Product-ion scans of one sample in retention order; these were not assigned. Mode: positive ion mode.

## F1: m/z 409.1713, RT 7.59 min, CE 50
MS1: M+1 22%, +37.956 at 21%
ions = {84.081: 41, 86.096: 65, 110.071: 100, 136.078: 34, 156.076: 48, 190.096: 39, 244.307: 35, 293.338: 42}

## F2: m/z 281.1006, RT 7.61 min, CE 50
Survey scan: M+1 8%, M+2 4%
ions = {70.065: 100, 72.080: 84, 136.076: 38, 235.812: 30, 254.779: 26, 281.102: 55}

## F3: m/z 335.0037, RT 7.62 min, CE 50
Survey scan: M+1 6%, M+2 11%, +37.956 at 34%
ions = {50.560: 16, 66.541: 17, 72.186: 14, 95.833: 19, 119.629: 17, 228.417: 100}

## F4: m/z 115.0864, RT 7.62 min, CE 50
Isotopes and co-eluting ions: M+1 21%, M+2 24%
ions = {70.065: 100, 115.086: 7}

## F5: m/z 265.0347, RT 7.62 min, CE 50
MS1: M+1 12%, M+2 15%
ions = {55.054: 7, 56.247: 7, 66.675: 7, 72.081: 46, 98.566: 7, 113.360: 7, 120.080: 100, 228.410: 15, 228.457: 8}

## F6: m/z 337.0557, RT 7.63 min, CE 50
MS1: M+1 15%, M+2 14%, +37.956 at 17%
ions = {58.206: 15, 66.243: 15, 113.195: 15, 208.013: 75, 228.399: 44, 228.429: 100, 337.055: 25}

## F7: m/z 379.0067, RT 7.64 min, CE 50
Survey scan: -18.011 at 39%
ions = {228.403: 100, 228.438: 57, 228.450: 43}

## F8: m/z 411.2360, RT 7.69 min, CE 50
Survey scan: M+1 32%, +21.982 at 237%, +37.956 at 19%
ions = {55.092: 19, 64.195: 24, 70.065: 19, 170.176: 23, 228.401: 95, 228.433: 100, 246.610: 20}

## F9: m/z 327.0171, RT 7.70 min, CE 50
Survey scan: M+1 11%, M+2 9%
ions = {53.024: 52, 70.065: 100, 257.113: 59, 314.761: 61}

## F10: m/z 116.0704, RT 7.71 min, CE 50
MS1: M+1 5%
ions = {70.065: 100, 116.070: 21}

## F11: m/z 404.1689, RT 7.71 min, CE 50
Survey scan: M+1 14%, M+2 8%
ions = {139.953: 66, 187.879: 86, 241.117: 100, 343.144: 63}

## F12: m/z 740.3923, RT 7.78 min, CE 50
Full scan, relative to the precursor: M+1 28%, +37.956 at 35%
ions = {111.135: 27, 115.086: 32, 127.087: 100, 143.081: 32, 155.082: 93, 174.044: 27, 183.149: 39, 238.118: 38, 286.177: 38, 343.201: 45}

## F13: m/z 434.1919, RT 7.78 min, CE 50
ions = {56.802: 21, 73.610: 22, 198.685: 21, 228.400: 74, 228.432: 100, 297.226: 25}

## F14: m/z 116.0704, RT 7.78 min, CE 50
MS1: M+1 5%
ions = {70.065: 100, 116.071: 22}

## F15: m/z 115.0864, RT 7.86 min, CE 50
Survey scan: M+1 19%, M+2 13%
ions = {70.065: 100, 115.086: 5}

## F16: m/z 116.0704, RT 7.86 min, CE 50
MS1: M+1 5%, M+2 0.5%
ions = {70.065: 100, 116.070: 24}

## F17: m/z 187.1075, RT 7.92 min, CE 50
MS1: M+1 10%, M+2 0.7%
ions = {70.065: 100, 187.108: 4}

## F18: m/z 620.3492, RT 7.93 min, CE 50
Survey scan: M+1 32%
ions = {70.065: 78, 86.096: 100, 100.953: 63, 117.849: 59, 174.069: 62, 435.835: 61}

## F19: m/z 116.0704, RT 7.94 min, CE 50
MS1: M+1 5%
ions = {70.065: 100, 116.071: 22}

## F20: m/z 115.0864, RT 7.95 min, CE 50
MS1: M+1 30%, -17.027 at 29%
ions = {70.065: 100, 115.087: 5}

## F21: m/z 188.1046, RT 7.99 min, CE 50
ions = {70.065: 100, 71.068: 78}

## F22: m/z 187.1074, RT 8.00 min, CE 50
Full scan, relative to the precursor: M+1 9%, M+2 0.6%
ions = {70.065: 100, 187.107: 4}

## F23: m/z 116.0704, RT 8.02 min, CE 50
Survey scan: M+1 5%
ions = {70.065: 100, 116.070: 22}

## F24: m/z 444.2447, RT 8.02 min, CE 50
ions = {72.081: 100, 80.867: 57, 140.954: 72, 173.128: 75, 192.129: 55}

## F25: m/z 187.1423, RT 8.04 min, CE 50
ions = {70.065: 100}

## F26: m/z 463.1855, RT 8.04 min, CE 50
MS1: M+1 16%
ions = {50.726: 6, 70.065: 11, 81.731: 6, 104.257: 6, 228.418: 100}

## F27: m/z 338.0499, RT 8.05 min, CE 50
ions = {63.634: 11, 169.286: 14, 228.418: 100}

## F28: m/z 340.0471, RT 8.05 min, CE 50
ions = {53.885: 9, 70.065: 18, 96.193: 9, 101.435: 8, 110.071: 9, 228.401: 92, 228.433: 100}

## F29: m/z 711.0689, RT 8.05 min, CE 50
ions = {78.698: 30, 93.004: 30, 118.348: 31, 126.748: 29, 182.102: 27, 198.294: 34, 228.410: 100, 541.971: 31}

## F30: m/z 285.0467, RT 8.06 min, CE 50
ions = {54.891: 24, 65.418: 22, 74.138: 21, 76.070: 25, 140.143: 71, 228.417: 100}

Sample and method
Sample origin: Escherichia coli
Acquired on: Thermo Orbitrap Exploris 240
Time: 0 h
Material: culture supernatant
Dose: 4x MIC
Strain: clinical isolate
Title: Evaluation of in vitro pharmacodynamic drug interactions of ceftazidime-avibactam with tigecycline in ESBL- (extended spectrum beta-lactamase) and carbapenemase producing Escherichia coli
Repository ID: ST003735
